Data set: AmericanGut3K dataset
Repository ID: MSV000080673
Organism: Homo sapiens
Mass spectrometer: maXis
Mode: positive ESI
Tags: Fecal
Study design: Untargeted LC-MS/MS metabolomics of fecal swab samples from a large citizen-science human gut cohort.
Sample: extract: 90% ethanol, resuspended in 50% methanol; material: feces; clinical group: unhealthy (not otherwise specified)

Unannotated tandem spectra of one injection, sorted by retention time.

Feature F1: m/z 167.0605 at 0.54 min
[124.0510, 1.000], [84.9583, 0.364], [102.9706, 0.240], [143.9993, 0.147], [140.0742, 0.143], [123.0679, 0.138], [122.0225, 0.120], [125.9887, 0.120], [101.9375, 0.115], [150.0287, 0.106], [138.9926, 0.101], [131.0466, 0.078]

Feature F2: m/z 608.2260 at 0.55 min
[403.1362, 1.000], [138.0562, 0.939], [182.0444, 0.549], [168.0647, 0.532], [188.0908, 0.237], [126.0580, 0.234], [128.0723, 0.234], [385.1204, 0.230], [137.0429, 0.203], [404.1325, 0.203], [214.0755, 0.197], [492.2133, 0.166], [608.2243, 0.159], [351.0094, 0.146]

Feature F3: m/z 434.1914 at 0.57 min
[434.1882, 1.000], [169.0982, 0.134], [416.1715, 0.092], [392.1821, 0.081], [257.1933, 0.079], [130.1486, 0.070], [315.0517, 0.067], [353.0741, 0.065], [146.0274, 0.063], [193.0624, 0.061], [85.0297, 0.060], [221.1073, 0.058], [295.1351, 0.058], [129.1373, 0.056]

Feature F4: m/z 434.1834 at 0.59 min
[416.1743, 1.000], [132.9784, 0.787], [187.1292, 0.705], [169.0714, 0.590], [323.1550, 0.557], [242.0229, 0.525], [266.0042, 0.508], [334.1211, 0.475], [86.0954, 0.459], [264.8660, 0.459], [233.0017, 0.443], [289.1783, 0.443], [147.0267, 0.426], [207.0299, 0.426]

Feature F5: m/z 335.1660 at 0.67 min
[335.1705, 1.000], [188.1067, 0.199], [166.0857, 0.167], [298.1686, 0.137], [168.0660, 0.127], [140.0680, 0.111], [200.1406, 0.111], [156.9885, 0.105], [189.0898, 0.101], [196.1037, 0.101], [260.0463, 0.101], [275.2782, 0.101], [333.2084, 0.101], [121.0821, 0.098]

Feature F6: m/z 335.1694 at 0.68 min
[335.1658, 1.000], [217.0878, 0.134], [312.9997, 0.131], [173.1236, 0.128], [204.0698, 0.125], [172.1167, 0.112], [104.0557, 0.103], [137.0578, 0.103], [211.1931, 0.103], [201.1310, 0.100], [293.1877, 0.100], [219.0780, 0.087], [256.1140, 0.084], [307.0540, 0.084]

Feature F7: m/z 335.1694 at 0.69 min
[335.1659, 1.000], [167.0557, 0.120], [317.1090, 0.114], [173.1320, 0.108], [244.0789, 0.108], [286.0763, 0.108], [248.1727, 0.105], [120.0799, 0.102], [114.9822, 0.089], [114.0891, 0.083], [201.1182, 0.080], [87.9738, 0.077], [185.0448, 0.077], [175.0688, 0.074]

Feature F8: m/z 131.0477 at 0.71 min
[103.0528, 1.000], [131.0496, 0.129], [104.0096, 0.101], [86.0881, 0.074], [87.8729, 0.074], [84.9587, 0.047], [104.0545, 0.047], [120.9803, 0.045], [117.0288, 0.043], [122.0231, 0.035]

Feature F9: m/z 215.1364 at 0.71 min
[116.0702, 1.000], [215.1392, 0.481], [103.1044, 0.144], [117.0752, 0.144], [115.9240, 0.105], [145.0221, 0.075], [132.0984, 0.072], [169.0848, 0.066], [108.0480, 0.064], [195.0251, 0.058], [198.1336, 0.052], [143.9514, 0.050], [97.0664, 0.047], [169.9530, 0.047]

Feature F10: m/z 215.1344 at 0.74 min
[116.0691, 1.000], [215.1375, 0.864], [121.1050, 0.105], [148.0580, 0.086], [176.9313, 0.086], [149.0551, 0.079], [168.0593, 0.067], [127.0329, 0.060], [198.1453, 0.060], [117.0742, 0.057], [199.0876, 0.055], [137.0931, 0.052], [197.0220, 0.052], [179.0725, 0.050]

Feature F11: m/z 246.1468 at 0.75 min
[212.0925, 1.000], [143.1184, 0.810], [187.0931, 0.793], [154.0523, 0.741], [210.1479, 0.655], [214.1304, 0.586], [229.1240, 0.552], [230.0196, 0.552], [171.1180, 0.535], [193.0522, 0.517], [186.1567, 0.500], [166.0741, 0.414], [96.0780, 0.397], [141.1010, 0.397]

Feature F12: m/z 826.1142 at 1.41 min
[622.0291, 1.000], [188.0684, 0.306], [205.0976, 0.242], [623.0212, 0.134], [747.0056, 0.117], [326.0821, 0.083], [222.9360, 0.069], [245.9402, 0.060], [625.8637, 0.060], [439.0392, 0.058], [444.9871, 0.058], [426.9966, 0.055], [541.0231, 0.055], [247.9308, 0.053]

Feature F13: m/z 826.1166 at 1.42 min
[622.0289, 1.000], [188.0726, 0.389], [205.0968, 0.376], [540.0068, 0.083], [623.0046, 0.058], [190.0811, 0.055], [291.9378, 0.055], [621.9265, 0.055], [709.4207, 0.055], [480.0884, 0.053], [724.9302, 0.047], [425.5028, 0.044], [245.9039, 0.041], [540.3696, 0.041]

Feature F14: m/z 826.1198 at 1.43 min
[622.0298, 1.000], [205.0973, 0.338], [623.0345, 0.240], [624.0378, 0.090], [188.0672, 0.089], [481.2114, 0.058], [444.8853, 0.055], [666.8110, 0.053], [691.1292, 0.048], [418.2545, 0.044], [733.0526, 0.044], [280.0450, 0.041], [352.9474, 0.041], [205.9736, 0.040]

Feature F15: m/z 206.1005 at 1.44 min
[188.0700, 1.000], [146.0590, 0.385], [189.0735, 0.149], [144.0793, 0.139], [118.0644, 0.080], [143.0713, 0.070], [159.0894, 0.063], [170.0600, 0.038], [147.0618, 0.034]

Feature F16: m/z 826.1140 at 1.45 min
[622.0263, 1.000], [205.0958, 0.449], [623.0293, 0.160], [539.9976, 0.078], [188.0717, 0.073], [174.9815, 0.056], [285.9504, 0.048], [752.3243, 0.045], [621.9443, 0.043], [622.2387, 0.043], [272.9238, 0.040], [542.0192, 0.040], [274.9316, 0.039], [189.0721, 0.037]

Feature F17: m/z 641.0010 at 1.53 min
[640.9982, 1.000], [461.9771, 0.936], [565.0856, 0.873], [602.0332, 0.873], [617.1808, 0.787], [292.8292, 0.702], [543.0255, 0.617], [518.0062, 0.596], [289.0126, 0.575], [282.9303, 0.532], [308.0221, 0.532], [269.1011, 0.489], [284.0829, 0.489], [285.0448, 0.489]

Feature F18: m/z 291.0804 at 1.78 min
[289.0891, 1.000], [231.0839, 0.199], [291.0835, 0.188], [232.0832, 0.096], [254.8329, 0.044], [184.0949, 0.038], [289.1431, 0.036], [189.1241, 0.032], [141.0315, 0.031]

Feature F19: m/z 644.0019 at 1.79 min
[644.0072, 1.000], [641.0026, 0.117], [514.6198, 0.106], [316.3383, 0.093], [602.0314, 0.093], [385.2407, 0.083], [346.0649, 0.072], [624.0839, 0.068], [641.5053, 0.068], [461.0800, 0.064], [622.0302, 0.062], [330.1302, 0.059], [395.9320, 0.057], [414.8119, 0.057]

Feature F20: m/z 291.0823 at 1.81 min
[289.0891, 1.000], [231.0848, 0.121], [291.0831, 0.102], [232.0837, 0.040]

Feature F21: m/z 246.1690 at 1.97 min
[246.1714, 1.000], [187.0974, 0.354], [85.0300, 0.161], [188.0692, 0.116], [173.0796, 0.104], [156.1488, 0.098], [121.0693, 0.083], [227.1562, 0.083], [124.0812, 0.080], [207.1044, 0.077], [146.0605, 0.074], [199.8999, 0.074], [211.1367, 0.071], [204.9303, 0.060]

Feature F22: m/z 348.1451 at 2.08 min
[348.1435, 1.000], [200.0942, 0.229], [229.1174, 0.132], [170.0570, 0.100], [229.9348, 0.097], [327.2427, 0.097], [193.0384, 0.095], [222.0977, 0.089], [131.0532, 0.087], [103.0562, 0.084], [201.1288, 0.084], [213.1215, 0.084], [213.9095, 0.079], [244.0004, 0.079]

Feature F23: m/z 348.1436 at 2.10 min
[348.1436, 1.000], [200.0897, 0.166], [201.0980, 0.059], [346.2202, 0.038], [198.0985, 0.035], [346.2525, 0.035], [146.0575, 0.029], [331.1420, 0.027], [226.2354, 0.025], [93.1003, 0.024], [247.0934, 0.024], [302.9518, 0.024], [131.0483, 0.023], [285.9819, 0.022]

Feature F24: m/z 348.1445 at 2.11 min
[348.1451, 1.000], [200.0901, 0.161], [131.0479, 0.090], [227.1760, 0.061], [199.1817, 0.048], [107.0473, 0.044], [227.9327, 0.034], [237.1212, 0.034], [243.0368, 0.030], [311.1393, 0.029], [346.2208, 0.028], [346.1694, 0.027], [233.0720, 0.026], [97.0308, 0.025]

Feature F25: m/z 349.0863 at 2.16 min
[349.0863, 1.000], [291.0725, 0.091], [189.0459, 0.060], [177.0415, 0.051], [178.9929, 0.048], [221.0659, 0.046], [291.0992, 0.040], [177.0063, 0.036], [251.0844, 0.036], [292.1342, 0.036], [153.0777, 0.035], [132.0991, 0.034], [144.0647, 0.034], [244.0616, 0.034]

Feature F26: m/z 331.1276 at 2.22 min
[331.1275, 1.000], [169.0756, 0.996], [329.1057, 0.204], [241.0952, 0.164], [275.1064, 0.147], [137.0577, 0.125], [124.0829, 0.106], [329.1644, 0.102], [259.0104, 0.096], [110.0721, 0.090], [186.0758, 0.088], [271.1075, 0.086], [134.0908, 0.076], [158.1163, 0.068]

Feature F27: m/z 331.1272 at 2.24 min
[169.0751, 1.000], [331.1256, 0.856], [329.1086, 0.357], [123.0777, 0.320], [299.0975, 0.139], [265.0565, 0.105], [174.1184, 0.098], [311.1161, 0.090], [168.0689, 0.086], [318.8839, 0.086], [104.0427, 0.081], [170.0726, 0.081], [312.1597, 0.081], [158.1111, 0.073]

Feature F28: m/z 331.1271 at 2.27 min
[331.1286, 1.000], [169.0744, 0.645], [241.0983, 0.161], [329.1062, 0.101], [227.1982, 0.077], [120.0750, 0.065], [162.0926, 0.064], [312.8166, 0.061], [130.0596, 0.058], [173.0829, 0.054], [163.0979, 0.052], [230.0783, 0.048], [144.0888, 0.047], [149.0621, 0.047]

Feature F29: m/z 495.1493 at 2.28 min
[495.1490, 1.000], [263.1435, 0.048], [493.1371, 0.048], [474.2076, 0.047], [303.0339, 0.044], [376.2030, 0.042], [331.2183, 0.039], [95.0730, 0.038], [140.0801, 0.037], [193.1216, 0.034], [239.1056, 0.034], [241.0522, 0.034], [386.9518, 0.034], [476.2320, 0.034]

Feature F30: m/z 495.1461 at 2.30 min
[495.1468, 1.000], [493.2483, 0.151], [449.2495, 0.109], [285.1302, 0.078], [309.1998, 0.078], [317.0535, 0.078], [187.1462, 0.075], [377.0786, 0.075], [449.1169, 0.075], [332.1383, 0.067], [388.9704, 0.067], [239.0817, 0.064], [341.2112, 0.064], [220.1228, 0.060]

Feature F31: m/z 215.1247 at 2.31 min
[215.1234, 1.000], [201.0334, 0.092], [169.0977, 0.081], [120.0708, 0.078], [187.0665, 0.075], [136.0684, 0.072], [146.0923, 0.069], [156.0975, 0.069], [169.0843, 0.061], [210.9191, 0.061], [135.0787, 0.058], [196.0987, 0.056]

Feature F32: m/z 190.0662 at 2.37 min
[190.0654, 1.000], [161.0644, 0.695], [144.0435, 0.627], [139.0526, 0.255], [172.1295, 0.158], [129.0902, 0.138], [145.0340, 0.138], [148.0615, 0.114], [152.0578, 0.111], [157.0342, 0.111], [126.0603, 0.097], [139.9784, 0.094], [161.0975, 0.094], [143.0604, 0.091]

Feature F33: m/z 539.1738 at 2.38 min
[539.1762, 1.000], [536.3350, 0.124], [516.9694, 0.093], [419.2227, 0.091], [367.0017, 0.089], [537.2083, 0.086], [498.9979, 0.084], [120.0807, 0.082], [449.9451, 0.080], [129.1032, 0.078], [85.0621, 0.075], [409.1155, 0.075], [447.4788, 0.071], [452.2061, 0.069]

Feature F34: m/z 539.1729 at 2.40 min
[539.1755, 1.000], [419.2231, 0.112], [537.1922, 0.057], [462.6660, 0.050], [181.1185, 0.043], [505.2952, 0.041], [297.1473, 0.040], [487.1702, 0.040], [507.2771, 0.040], [177.0480, 0.036], [500.5789, 0.036], [119.0850, 0.035], [245.1079, 0.035], [421.2040, 0.035]

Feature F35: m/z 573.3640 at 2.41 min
[269.1740, 1.000], [270.1760, 0.161], [251.1617, 0.120], [233.1569, 0.088], [145.1016, 0.054], [193.1238, 0.052], [287.1845, 0.045], [215.1463, 0.032], [252.1671, 0.031]

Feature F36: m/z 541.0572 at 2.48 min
[271.0305, 1.000], [156.0108, 0.568], [272.0336, 0.135], [273.0270, 0.114], [157.0134, 0.039]

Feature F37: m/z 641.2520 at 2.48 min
[371.2269, 1.000], [372.2277, 0.193], [133.0846, 0.185], [271.0300, 0.134], [156.0117, 0.123], [177.1111, 0.114], [89.0583, 0.107], [373.2295, 0.030]

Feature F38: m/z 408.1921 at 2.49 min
[408.1900, 1.000], [349.1823, 0.743], [350.1865, 0.117]

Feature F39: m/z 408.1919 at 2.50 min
[408.1916, 1.000], [349.1829, 0.611], [350.1855, 0.076]

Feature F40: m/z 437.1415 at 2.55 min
[437.1411, 1.000], [435.2256, 0.200], [207.0514, 0.079], [269.0645, 0.073], [318.1656, 0.071], [312.1196, 0.063], [185.0668, 0.061], [277.0943, 0.060], [247.0892, 0.058], [305.1198, 0.058], [434.2069, 0.058], [292.0068, 0.056], [343.1706, 0.055], [177.0464, 0.052]

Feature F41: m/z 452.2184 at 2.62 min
[452.2180, 1.000], [393.2087, 0.519], [394.2130, 0.069]

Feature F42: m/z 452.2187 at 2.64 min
[452.2177, 1.000], [393.2086, 0.545], [394.2090, 0.079]

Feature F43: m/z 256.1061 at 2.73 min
[256.1057, 1.000], [161.0647, 0.511], [183.0767, 0.246], [205.0922, 0.243], [181.0591, 0.231], [139.0548, 0.152], [227.1018, 0.134], [207.0498, 0.122], [162.0643, 0.109], [116.0103, 0.103], [146.0366, 0.097], [192.0922, 0.097], [196.0770, 0.097], [237.0837, 0.097]

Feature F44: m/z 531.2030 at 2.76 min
[531.2008, 1.000], [473.1963, 0.250], [474.2031, 0.049], [528.3018, 0.027], [528.2294, 0.025], [405.2150, 0.024], [129.0542, 0.023], [529.2631, 0.023], [193.0434, 0.023], [243.1129, 0.019], [103.0419, 0.018], [229.1532, 0.017], [284.1959, 0.017], [415.1986, 0.017]

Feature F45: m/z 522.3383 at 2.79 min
[503.3063, 1.000], [520.3334, 0.892], [89.0588, 0.390], [133.0851, 0.380], [504.3086, 0.210], [177.1114, 0.201], [221.1369, 0.070], [522.3395, 0.054], [505.3139, 0.049], [265.1654, 0.033]

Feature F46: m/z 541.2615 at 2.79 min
[541.2624, 1.000], [539.2681, 0.316], [481.2605, 0.063], [257.0898, 0.055], [482.2690, 0.018], [182.9227, 0.013], [439.9736, 0.012], [474.1729, 0.012], [516.2317, 0.012], [287.1345, 0.011], [538.3242, 0.011], [417.3193, 0.011]

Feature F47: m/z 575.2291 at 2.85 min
[575.2302, 1.000], [517.2202, 0.368], [572.3220, 0.328], [573.3132, 0.073], [572.2224, 0.070], [518.2343, 0.067], [571.3151, 0.049], [573.2773, 0.048], [217.1210, 0.036], [557.2122, 0.033], [531.2327, 0.032], [120.0823, 0.031], [195.0603, 0.031], [233.0605, 0.031]

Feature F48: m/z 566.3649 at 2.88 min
[564.3586, 1.000], [547.3324, 0.671], [133.0849, 0.330], [89.0588, 0.301], [548.3350, 0.180], [177.1120, 0.148], [566.3639, 0.059], [549.3371, 0.047], [221.1376, 0.036]

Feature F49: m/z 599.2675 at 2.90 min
[597.2761, 1.000], [599.2656, 0.971], [539.2725, 0.234], [557.2489, 0.077], [596.3284, 0.077], [597.2146, 0.067], [424.3887, 0.061], [425.2259, 0.061], [518.2636, 0.061], [86.0964, 0.060], [283.1660, 0.060], [393.1937, 0.060], [531.2939, 0.060], [159.0681, 0.058]

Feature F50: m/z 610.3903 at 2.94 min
[608.3849, 1.000], [591.3590, 0.487], [133.0850, 0.260], [89.0588, 0.238], [592.3614, 0.118], [177.1113, 0.088], [610.3903, 0.068], [221.1374, 0.036], [593.3660, 0.035]

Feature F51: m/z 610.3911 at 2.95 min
[608.3855, 1.000], [591.3590, 0.452], [133.0851, 0.298], [89.0591, 0.257], [592.3602, 0.139], [177.1109, 0.127], [610.3936, 0.070], [221.1348, 0.034]

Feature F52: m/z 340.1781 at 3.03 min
[340.1785, 1.000], [338.1707, 0.036], [177.1127, 0.023], [298.0756, 0.017], [166.0886, 0.015], [89.0597, 0.014], [324.9737, 0.012], [136.0741, 0.011], [188.0874, 0.011], [169.0449, 0.010], [333.3339, 0.010], [105.0415, 0.009], [298.2877, 0.009], [110.0381, 0.009]

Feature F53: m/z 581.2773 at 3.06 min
[581.2766, 1.000], [523.2722, 0.155], [312.1964, 0.060], [493.2387, 0.037], [463.2107, 0.031], [524.2654, 0.031], [579.2689, 0.031], [257.0652, 0.028], [123.0795, 0.027], [183.1104, 0.027], [553.1746, 0.025], [227.0939, 0.023], [579.3361, 0.023], [285.0257, 0.022]

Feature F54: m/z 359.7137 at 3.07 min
[89.0587, 1.000], [133.0843, 0.580], [188.1023, 0.514], [166.0896, 0.512], [144.0770, 0.448], [210.1175, 0.421], [351.1989, 0.404], [177.1114, 0.384], [221.1358, 0.179], [189.0432, 0.145], [351.7034, 0.145], [232.1256, 0.133], [337.1660, 0.126], [254.1462, 0.120]

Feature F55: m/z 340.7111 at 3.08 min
[89.0588, 1.000], [133.0854, 0.922], [177.1119, 0.363], [155.0983, 0.209], [102.0673, 0.188], [124.0804, 0.164], [80.0536, 0.158], [221.1341, 0.090], [146.0920, 0.082], [87.0422, 0.078], [134.0867, 0.072], [168.1062, 0.061], [90.0620, 0.057], [199.1238, 0.046]

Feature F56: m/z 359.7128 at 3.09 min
[166.0900, 1.000], [89.0581, 0.987], [144.0774, 0.719], [133.0848, 0.657], [210.1181, 0.619], [351.2002, 0.432], [177.1127, 0.284], [254.1409, 0.273], [188.1032, 0.254], [174.0740, 0.252], [173.0796, 0.180], [90.0619, 0.157], [134.0860, 0.139], [145.0793, 0.130]

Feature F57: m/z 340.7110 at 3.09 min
[133.0847, 1.000], [89.0587, 0.969], [177.1127, 0.388], [155.0971, 0.278], [146.0942, 0.242], [124.0797, 0.211], [80.0537, 0.202], [102.0679, 0.193], [168.1075, 0.116], [221.1369, 0.106], [164.1009, 0.069], [111.0729, 0.061], [90.0620, 0.054], [87.0450, 0.052]

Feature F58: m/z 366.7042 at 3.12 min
[103.0395, 1.000], [103.0740, 0.795], [133.0869, 0.725], [89.0617, 0.496], [365.1202, 0.480], [90.0610, 0.402], [113.0595, 0.362], [172.0312, 0.331], [166.0892, 0.315], [118.0748, 0.299], [247.1039, 0.299], [291.1268, 0.299], [115.0528, 0.283], [191.1794, 0.283]

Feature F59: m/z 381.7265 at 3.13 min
[89.0587, 1.000], [133.0837, 0.491], [166.0893, 0.376], [373.2139, 0.325], [188.1003, 0.278], [177.1111, 0.231], [144.0768, 0.223], [232.1285, 0.196], [210.1154, 0.178], [221.1376, 0.159], [254.1445, 0.156], [362.7250, 0.106], [362.2234, 0.105], [373.7130, 0.082]

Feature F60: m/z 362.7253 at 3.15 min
[89.0588, 1.000], [133.0848, 0.760], [177.1111, 0.473], [155.0984, 0.337], [124.0806, 0.227], [102.0665, 0.195], [80.0542, 0.157], [146.0932, 0.126], [221.1369, 0.076], [199.1237, 0.064], [178.1128, 0.056], [107.0685, 0.048], [87.0428, 0.042], [175.0951, 0.036]

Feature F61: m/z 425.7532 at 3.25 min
[89.0588, 1.000], [133.0852, 0.917], [417.2387, 0.584], [188.1035, 0.425], [166.0900, 0.380], [177.1116, 0.378], [144.0768, 0.332], [221.1375, 0.281], [417.7431, 0.190], [232.1291, 0.188], [210.1169, 0.157], [406.2501, 0.146], [199.1264, 0.136], [414.7609, 0.127]

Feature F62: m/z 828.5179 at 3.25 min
[828.5213, 1.000], [133.0842, 0.378], [89.0585, 0.173], [177.1116, 0.136], [811.5006, 0.128], [812.4930, 0.045], [131.0708, 0.043], [269.1536, 0.028], [87.0422, 0.027], [459.2755, 0.025], [90.0642, 0.024], [134.0883, 0.024], [580.1430, 0.021], [159.0814, 0.021]

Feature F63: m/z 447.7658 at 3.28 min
[89.0582, 1.000], [439.2530, 0.816], [133.0853, 0.722], [210.1169, 0.466], [177.1107, 0.436], [166.0887, 0.391], [144.0765, 0.349], [188.1034, 0.285], [221.1396, 0.284], [439.7556, 0.267], [232.1300, 0.241], [254.1436, 0.203], [243.1491, 0.181], [428.2659, 0.161]

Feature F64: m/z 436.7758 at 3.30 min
[133.0853, 1.000], [89.0589, 0.964], [177.1112, 0.653], [221.1388, 0.334], [166.0892, 0.262], [155.0983, 0.237], [428.2643, 0.213], [199.1252, 0.203], [144.0769, 0.192], [435.2211, 0.156], [188.1029, 0.141], [243.1493, 0.137], [210.1162, 0.119], [124.0801, 0.101]

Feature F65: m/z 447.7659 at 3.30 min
[133.0843, 1.000], [89.0587, 0.870], [439.2552, 0.604], [177.1103, 0.514], [188.1028, 0.387], [166.0894, 0.345], [439.7534, 0.223], [221.1408, 0.166], [232.1288, 0.154], [436.7830, 0.146], [428.2636, 0.134], [144.0770, 0.131], [265.1668, 0.118], [428.7611, 0.105]

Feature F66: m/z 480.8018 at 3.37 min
[133.0854, 1.000], [89.0591, 0.964], [479.2474, 0.622], [177.1119, 0.540], [221.1362, 0.319], [188.1034, 0.210], [166.0891, 0.194], [144.0761, 0.173], [155.0994, 0.131], [199.1249, 0.130], [243.1518, 0.120], [265.1652, 0.108], [80.0543, 0.104], [472.2845, 0.099]

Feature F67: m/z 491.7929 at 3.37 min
[133.0853, 1.000], [89.0588, 0.897], [483.2789, 0.413], [177.1122, 0.335], [232.1299, 0.314], [483.7845, 0.314], [221.1390, 0.295], [188.1021, 0.291], [276.1551, 0.257], [144.0744, 0.218], [254.1403, 0.217], [166.0896, 0.216], [210.1147, 0.180], [475.2300, 0.147]

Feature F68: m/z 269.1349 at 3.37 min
[269.1373, 1.000], [146.0674, 0.112], [175.1490, 0.099], [227.1021, 0.096], [263.1171, 0.096], [179.9908, 0.089], [236.1212, 0.089], [267.1263, 0.080], [177.1302, 0.067], [233.0610, 0.067], [203.1432, 0.057]

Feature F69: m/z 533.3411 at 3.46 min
[133.0852, 1.000], [527.3040, 0.828], [89.0589, 0.659], [177.1121, 0.534], [524.8316, 0.505], [527.8142, 0.338], [254.1410, 0.292], [525.3297, 0.289], [188.1036, 0.224], [221.1389, 0.218], [210.1161, 0.184], [166.0899, 0.179], [232.1303, 0.167], [276.1538, 0.163]

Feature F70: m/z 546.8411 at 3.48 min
[133.0857, 1.000], [177.1127, 0.620], [89.0589, 0.610], [545.2866, 0.468], [221.1373, 0.209], [166.0890, 0.187], [188.1022, 0.179], [243.1503, 0.161], [199.1238, 0.135], [124.0807, 0.134], [546.8377, 0.123], [144.0780, 0.115], [538.8274, 0.113], [210.1144, 0.112]

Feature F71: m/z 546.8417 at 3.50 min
[133.0849, 1.000], [89.0585, 0.733], [177.1112, 0.457], [545.2876, 0.347], [221.1376, 0.328], [188.1011, 0.205], [199.1267, 0.182], [243.1523, 0.151], [546.8418, 0.150], [232.1305, 0.135], [166.0903, 0.125], [210.1153, 0.118], [265.1644, 0.110], [254.1430, 0.108]

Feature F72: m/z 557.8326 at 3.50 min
[133.0850, 1.000], [89.0592, 0.861], [557.8324, 0.834], [549.3195, 0.753], [549.8207, 0.466], [177.1124, 0.439], [188.1024, 0.338], [546.8438, 0.316], [232.1296, 0.267], [254.1429, 0.267], [547.3411, 0.240], [221.1386, 0.214], [144.0763, 0.207], [210.1170, 0.197]

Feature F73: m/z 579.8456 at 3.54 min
[579.8474, 1.000], [133.0847, 0.875], [571.3331, 0.800], [89.0584, 0.687], [571.8368, 0.469], [177.1118, 0.444], [254.1399, 0.252], [188.1028, 0.251], [210.1137, 0.249], [232.1308, 0.247], [221.1380, 0.243], [568.8550, 0.208], [276.1563, 0.199], [569.3587, 0.194]

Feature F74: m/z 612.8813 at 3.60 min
[133.0855, 1.000], [89.0588, 0.567], [177.1104, 0.546], [611.3301, 0.413], [221.1384, 0.256], [232.1285, 0.174], [144.0763, 0.143], [188.1053, 0.133], [243.1505, 0.126], [612.8811, 0.104], [199.1221, 0.101], [344.1759, 0.099], [87.0421, 0.097], [265.1651, 0.087]

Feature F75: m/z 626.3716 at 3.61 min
[623.0310, 1.000], [133.0853, 0.380], [89.0588, 0.276], [624.0341, 0.275], [177.1114, 0.173], [624.3754, 0.155], [623.8703, 0.147], [221.1398, 0.112], [199.1239, 0.084], [541.0071, 0.068], [243.1506, 0.056], [615.8593, 0.056], [622.0242, 0.053], [615.3607, 0.052]

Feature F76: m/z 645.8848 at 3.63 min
[645.8841, 1.000], [89.0588, 0.526], [133.0851, 0.519], [637.3721, 0.349], [643.4108, 0.322], [177.1133, 0.310], [637.8794, 0.228], [634.8957, 0.177], [643.9116, 0.164], [635.3899, 0.131], [166.0939, 0.123], [254.1416, 0.097], [638.3766, 0.093], [144.0780, 0.082]

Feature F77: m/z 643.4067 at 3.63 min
[133.0846, 1.000], [643.4059, 0.674], [89.0580, 0.566], [634.8958, 0.526], [177.1110, 0.510], [635.3915, 0.374], [637.3762, 0.229], [221.1379, 0.140], [254.1403, 0.130], [276.1636, 0.130], [635.8982, 0.126], [87.0436, 0.105], [144.0771, 0.101], [131.0695, 0.084]

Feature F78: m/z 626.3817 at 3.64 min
[623.0312, 1.000], [624.0317, 0.292], [133.0851, 0.234], [89.0587, 0.169], [177.1111, 0.164], [221.1370, 0.106], [243.1497, 0.079], [541.0079, 0.074], [622.0316, 0.061], [624.3705, 0.055], [265.1651, 0.052], [199.1259, 0.049], [87.0434, 0.047], [102.0673, 0.046]

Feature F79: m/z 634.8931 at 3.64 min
[133.0837, 1.000], [89.0578, 0.812], [177.1100, 0.708], [634.8987, 0.315], [633.3427, 0.297], [221.1415, 0.275], [155.0981, 0.262], [210.1161, 0.257], [265.1663, 0.247], [103.0391, 0.192], [199.1227, 0.179], [80.0527, 0.176], [232.1255, 0.146], [144.0747, 0.141]

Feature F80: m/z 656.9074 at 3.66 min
[133.0849, 1.000], [89.0583, 0.754], [177.1110, 0.660], [655.3556, 0.412], [221.1381, 0.360], [254.1381, 0.187], [656.9107, 0.142], [87.0412, 0.138], [265.1675, 0.136], [210.1149, 0.135], [188.1030, 0.107], [653.8746, 0.099], [131.0674, 0.091], [102.0691, 0.090]

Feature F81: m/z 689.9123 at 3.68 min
[689.9098, 1.000], [687.4328, 0.674], [687.9374, 0.383], [133.0844, 0.345], [177.1114, 0.319], [681.3997, 0.308], [89.0592, 0.301], [678.9246, 0.275], [679.4283, 0.150], [681.9117, 0.138], [682.4052, 0.121], [679.9253, 0.110], [166.0886, 0.081], [134.0880, 0.068]

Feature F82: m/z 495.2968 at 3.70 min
[414.3360, 1.000], [396.3257, 0.594], [495.2978, 0.354], [415.3397, 0.277], [397.3294, 0.164], [416.3454, 0.054]

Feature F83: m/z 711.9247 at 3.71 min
[711.9260, 1.000], [709.4468, 0.722], [133.0855, 0.665], [709.9473, 0.603], [177.1136, 0.251], [703.4189, 0.251], [701.4377, 0.187], [700.9346, 0.174], [221.1395, 0.154], [701.9562, 0.152], [692.4158, 0.140], [135.0962, 0.117], [210.1139, 0.113], [703.9084, 0.110]

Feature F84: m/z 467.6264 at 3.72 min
[133.0842, 1.000], [177.1117, 0.839], [89.0577, 0.661], [465.2790, 0.403], [102.0679, 0.400], [199.1244, 0.269], [166.0907, 0.264], [155.0976, 0.188], [389.2286, 0.170], [429.2562, 0.154], [146.0923, 0.147], [221.1335, 0.145], [188.1015, 0.136], [243.1530, 0.122]

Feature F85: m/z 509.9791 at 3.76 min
[133.0833, 1.000], [89.0588, 0.667], [177.1108, 0.526], [188.1041, 0.397], [166.0884, 0.312], [168.1084, 0.233], [232.1302, 0.220], [199.1283, 0.218], [254.1419, 0.202], [155.0987, 0.188], [134.0889, 0.171], [144.0739, 0.169], [243.1495, 0.164], [146.0934, 0.144]

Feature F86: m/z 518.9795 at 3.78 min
[133.0847, 1.000], [89.0594, 0.780], [177.1115, 0.587], [517.3240, 0.519], [160.1080, 0.387], [166.0903, 0.344], [221.1374, 0.337], [199.1242, 0.329], [188.0988, 0.302], [210.1136, 0.278], [155.1008, 0.258], [144.0787, 0.220], [146.0917, 0.183], [117.0876, 0.179]

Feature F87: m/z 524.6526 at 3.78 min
[133.0856, 1.000], [89.0589, 0.634], [177.1130, 0.400], [188.1034, 0.351], [232.1310, 0.340], [144.0782, 0.330], [221.1367, 0.319], [210.1142, 0.310], [199.1245, 0.174], [254.1399, 0.171], [513.3236, 0.150], [276.1567, 0.128], [323.8403, 0.107], [520.6450, 0.093]

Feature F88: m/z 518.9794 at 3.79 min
[133.0850, 1.000], [89.0589, 0.715], [177.1121, 0.515], [517.3207, 0.344], [221.1355, 0.178], [146.0930, 0.172], [199.1256, 0.170], [155.0979, 0.158], [276.1533, 0.112], [102.0669, 0.107], [124.0795, 0.095], [160.1084, 0.090], [178.1126, 0.089], [188.1036, 0.089]

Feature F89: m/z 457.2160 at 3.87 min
[457.2217, 1.000], [227.1797, 0.246], [95.0473, 0.180], [369.2082, 0.147], [439.2202, 0.147], [351.1943, 0.139], [228.1813, 0.133], [421.2046, 0.092], [185.1331, 0.082], [352.1991, 0.077], [183.1236, 0.074], [257.1523, 0.071], [229.1283, 0.069], [295.1288, 0.065]

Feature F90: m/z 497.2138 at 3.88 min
[497.2179, 1.000], [89.0592, 0.180], [475.2384, 0.180], [495.2966, 0.170], [118.0909, 0.147], [159.1051, 0.144], [188.1131, 0.127], [137.1335, 0.124], [390.9606, 0.124], [439.2191, 0.124], [235.8020, 0.121], [481.5239, 0.121], [156.2009, 0.114], [133.0777, 0.111]

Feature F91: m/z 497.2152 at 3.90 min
[497.2165, 1.000], [380.3329, 0.713], [133.0847, 0.430], [495.2016, 0.264], [495.3001, 0.256], [173.0730, 0.248], [95.0493, 0.213], [227.1748, 0.174], [455.9149, 0.167], [241.1544, 0.151], [454.2756, 0.143], [276.1575, 0.132], [405.1756, 0.132], [418.3094, 0.132]
